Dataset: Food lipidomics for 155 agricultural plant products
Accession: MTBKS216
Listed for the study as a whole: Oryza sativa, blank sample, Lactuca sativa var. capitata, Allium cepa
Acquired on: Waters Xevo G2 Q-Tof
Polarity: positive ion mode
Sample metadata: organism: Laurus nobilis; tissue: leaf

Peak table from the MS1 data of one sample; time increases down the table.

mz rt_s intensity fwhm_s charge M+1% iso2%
537.442 499 9.3e2 14 1 29 -
748.671 499 8.8e2 10 - - -
203.181 499 5.7e2 22 - - -
1040.895 499 5.6e2 7 - - -
1016.866 499 4.6e2 14 - - -
796.731 500 2.6e3 8 - - -
984.897 500 2.5e3 34 - - -
629.563 500 1.5e3 5 1 51 -
892.814 500 1.2e3 8 - - -
891.797 500 1.1e3 11 - - -
938.808 500 7.4e2 15 - - -
219.173 500 5.3e2 8 - - -
987.861 500 5.1e2 15 - - -
715.505 500 3.9e2 10 - - -
903.830 501 2.4e3 11 1 38 -
903.736 501 1.8e3 11 1 87 -
797.748 501 7.8e2 7 - - -
745.597 501 7.6e2 18 - - -
1028.891 501 7.0e2 6 - - -
919.707 501 5.5e2 7 1 67 -
183.150 501 5.4e2 28 - - -
948.851 501 5.0e2 5 - - -
1014.883 502 1.5e3 11 - - -
681.617 502 1.3e3 5 - - -
867.797 502 7.7e2 8 1 85 -
1039.896 502 5.7e2 8 - - -
972.852 502 5.5e2 9 - - -
938.758 502 3.9e2 5 - - -
941.834 502 2.1e3 12 - - -
937.774 502 1.3e3 8 - - -
969.852 502 1.2e3 6 - - -
1035.854 502 1.0e3 4 - - -
908.814 502 8.9e2 30 - - -
798.732 502 7.7e2 10 - - -
1058.956 502 5.0e2 3 - - -
992.814 502 4.9e2 11 - - -
1010.888 502 3.9e2 11 - - -
748.615 502 3.9e2 7 - - -
670.646 503 2.5e3 6 1 58 -
929.851 503 1.3e3 9 - - -
1015.874 503 1.1e3 16 - - -
341.316 503 8.7e2 4 - - -
955.828 503 6.7e2 10 - - -
191.182 503 6.5e2 4 - - -
129.103 503 4.9e2 5 - - -
824.737 503 4.5e2 8 - - -
889.549 503 4.3e2 6 2 140 -
1064.895 504 2.5e3 13 1 80 39
644.629 504 1.8e3 5 1 67 -
1037.897 504 1.6e3 10 1 53 -
111.092 504 8.6e2 6 - - -
764.727 504 5.6e2 4 - - -
545.505 504 1.3e3 6 - - -
999.824 504 9.4e2 6 - - -
1207.015 504 5.2e2 10 - - -
1008.849 504 5.1e2 4 1 87 -
1051.920 504 5.0e2 5 - - -
1541.174 504 4.6e2 20 - - -
177.166 504 4.3e2 13 - - -
1008.870 504 3.9e2 7 - - -
689.492 504 3.8e2 6 - - -
762.709 506 2.3e3 6 - - -
977.828 506 2.3e3 5 - - -
1036.907 506 2.0e3 8 - - -
1085.725 506 1.6e3 6 - - -
1023.901 506 1.3e3 6 1 57 -
976.828 506 1.3e3 9 - - -
1083.722 506 1.2e3 6 1 65 -
692.512 506 6.3e2 6 - - -
998.902 506 6.2e2 14 - - -
1058.930 506 4.3e2 5 - - -
865.718 506 4.1e2 6 - - -
475.430 506 3.9e2 8 - - -
763.726 507 9.7e2 8 - - -
864.794 507 8.7e2 4 - - -
714.497 507 4.2e2 8 - - -
1021.891 508 6.9e2 3 - - -
945.872 509 1.8e3 10 1 37 -
869.705 509 1.2e3 6 - - -
913.806 509 9.1e2 6 - - -
872.581 509 7.7e2 9 - - -
811.743 509 7.6e2 6 - - -
690.509 509 6.1e2 29 - - -
1204.332 509 4.2e2 7 - - -
1034.893 509 4.1e2 5 - - -
233.154 509 3.9e2 6 - - -
918.811 509 1.8e3 9 1 71 48
978.842 509 1.4e3 8 - - -
1037.872 509 7.3e2 11 - - -
763.683 509 6.8e2 8 - - -
949.776 509 6.7e2 5 - - -
967.850 509 6.7e2 14 - - -
427.378 509 5.1e2 8 - - -
918.824 510 1.6e3 8 - - -
903.821 510 1.6e3 6 1 82 -
909.823 510 1.4e3 8 - - -
948.793 510 1.3e3 4 - - -
979.872 510 1.2e3 4 - - -
391.286 510 1.2e3 17 - - -
904.805 510 1.0e3 10 - - -
1023.916 510 9.6e2 8 - - -
910.845 510 8.4e2 13 - - -
922.802 510 8.2e2 5 1 45 -
537.440 510 6.6e2 16 - - -
968.874 510 5.0e2 14 - - -
905.842 510 4.6e2 9 - - -
1006.889 510 4.2e2 7 - - -
964.839 511 2.4e3 3 1 58 70
930.868 511 8.5e2 7 - - -
1179.007 511 4.4e2 4 1 83 -
856.732 511 4.3e2 7 - - -
747.591 511 4.1e2 17 - - -
893.796 512 1.6e3 7 - - -
765.682 512 7.6e2 11 - - -
932.835 512 4.8e2 8 1 54 -
722.721 513 2.1e3 8 - - -
945.848 513 1.6e3 10 1 72 -
871.573 513 1.0e3 44 - - -
909.834 513 9.1e2 10 - - -
1004.897 513 8.9e2 10 - - -
700.656 513 7.4e2 10 - - -
816.730 513 6.9e2 7 - - -
914.785 513 5.3e2 10 - - -
691.506 513 4.3e2 16 - - -
802.732 515 2.0e3 12 - - -
756.690 515 1.6e3 7 1 64 -
688.492 515 8.5e2 16 - - -
766.691 515 8.0e2 9 - - -
817.741 515 6.9e2 7 - - -
828.753 515 6.8e2 14 - - -
872.747 515 4.4e2 13 - - -
935.861 516 1.7e3 9 1 43 -
695.626 516 1.5e3 7 - - -
754.705 516 1.3e3 7 - - -
1076.945 516 6.6e2 11 - - -
1054.942 516 5.1e2 13 - - -
812.758 516 4.0e2 11 - - -
986.889 518 2.1e3 13 - - -
836.762 518 1.5e3 15 - - -
916.839 518 1.4e3 6 - - -
985.902 518 1.4e3 19 - - -
684.661 518 1.3e3 9 - - -
1038.889 518 9.5e2 6 - - -
748.699 518 9.3e2 11 - - -
1004.797 518 4.6e2 7 - - -
395.364 520 2.7e3 8 - - -
959.825 520 1.8e3 7 1 71 -
536.426 520 1.4e3 8 - - -
836.775 520 1.2e3 10 - - -
658.647 520 9.0e2 6 - - -
987.866 520 7.0e2 10 - - -
1022.905 520 6.7e2 7 - - -
942.840 521 2.4e3 8 1 64 -
395.370 521 2.0e3 12 - - -
691.612 521 1.9e3 9 - - -
905.752 521 8.7e2 7 1 50 -
914.811 521 6.5e2 7 - - -
407.373 521 4.2e2 20 - - -
1011.728 522 1.9e3 6 1 70 -
941.822 522 1.7e3 9 - - -
843.807 522 9.9e2 3 - - -
1025.940 522 8.2e2 18 - - -
962.891 522 7.2e2 9 - - -
301.215 522 4.9e2 21 - - -
949.856 522 4.7e2 7 - - -
1056.936 522 4.5e2 9 - - -
886.812 522 4.1e2 6 - - -
125.104 522 3.9e2 10 - - -
1009.724 523 1.9e3 5 - - -
941.807 523 9.2e2 5 - - -
692.522 523 8.5e2 8 - - -
931.856 523 5.9e2 5 - - -
841.775 523 5.0e2 8 - - -
1053.921 523 4.4e2 8 - - -
147.930 523 1.2e3 22 - - -
852.785 523 7.5e2 5 - - -
1016.888 523 6.4e2 9 - - -
285.255 523 3.8e2 9 - - -
1052.963 524 2.6e3 11 - - -
975.880 524 2.0e3 7 1 81 29
391.279 524 1.1e3 6 1 31 -
985.915 524 1.1e3 21 - - -
149.023 524 8.3e2 46 - - -
803.751 524 6.3e2 7 - - -
962.873 524 6.0e2 11 - - -
1040.966 524 5.7e2 5 - - -
890.818 524 5.6e2 15 - - -
1086.979 524 5.1e2 15 - - -
973.893 525 1.2e3 9 - - -
890.798 525 9.9e2 3 - - -
930.837 525 9.4e2 12 1 84 -
699.639 525 9.2e2 6 - - -
1086.959 525 5.8e2 13 1 67 -
1082.965 525 5.6e2 6 - - -
1101.785 525 5.2e2 9 - - -
1055.912 525 4.6e2 14 - - -
979.840 525 9.4e2 5 - - -
1080.900 525 7.8e2 9 - - -
1034.850 525 6.6e2 7 - - -
1000.920 525 5.1e2 3 - - -
